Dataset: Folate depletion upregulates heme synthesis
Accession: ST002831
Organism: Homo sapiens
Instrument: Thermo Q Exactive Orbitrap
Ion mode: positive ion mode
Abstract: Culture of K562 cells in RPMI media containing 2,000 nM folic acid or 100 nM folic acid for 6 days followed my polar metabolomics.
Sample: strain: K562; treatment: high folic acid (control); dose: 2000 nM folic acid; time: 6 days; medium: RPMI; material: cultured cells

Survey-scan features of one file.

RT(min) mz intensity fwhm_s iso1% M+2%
0.12 74.097 9.7e7 21 - -
0.24 75.100 3.2e6 9 - -
0.32 75.100 3.5e6 4 - -
0.44 74.097 5.2e7 6 - -
0.47 118.086 1.9e6 51 - -
0.49 74.097 6.0e7 12 - -
0.69 74.097 5.2e7 12 - -
0.74 130.159 1.9e6 53 - -
0.87 74.097 6.4e7 18 - -
0.99 75.100 3.2e6 63 - -
1.21 74.097 3.8e7 13 - -
1.28 74.097 3.5e7 7 0 -
1.43 74.097 3.7e7 9 - -
1.57 577.519 2.8e6 6 43 -
1.57 339.290 2.4e6 6 - -
1.57 838.559 2.1e6 6 49 -
1.61 750.541 3.1e6 13 46 -
1.61 724.528 2.7e6 17 47 -
1.61 87.398 2.1e6 22 - -
1.61 748.525 2.0e6 13 57 -
1.61 768.552 1.8e6 17 44 -
1.61 836.543 1.7e6 9 55 -
1.61 752.557 1.6e6 15 34 20
1.65 786.600 9.1e7 17 48 -
1.65 391.284 2.0e7 13 29 -
1.65 808.585 1.8e7 13 50 -
1.65 784.585 1.5e7 15 44 -
1.65 436.342 1.5e7 13 32 5
1.65 782.569 1.4e7 15 45 -
1.65 806.570 1.2e7 13 55 -
1.65 834.600 8.9e6 13 56 -
1.65 810.600 8.9e6 15 48 -
1.65 814.632 8.2e6 17 49 20
1.65 832.585 8.2e6 13 56 -
1.65 746.570 6.2e6 17 45 17
1.65 149.024 6.0e6 13 11 -
1.65 836.614 5.6e6 13 42 26
1.65 794.604 5.0e6 15 63 -
1.65 812.616 4.9e6 15 53 -
1.65 744.554 4.3e6 17 48 -
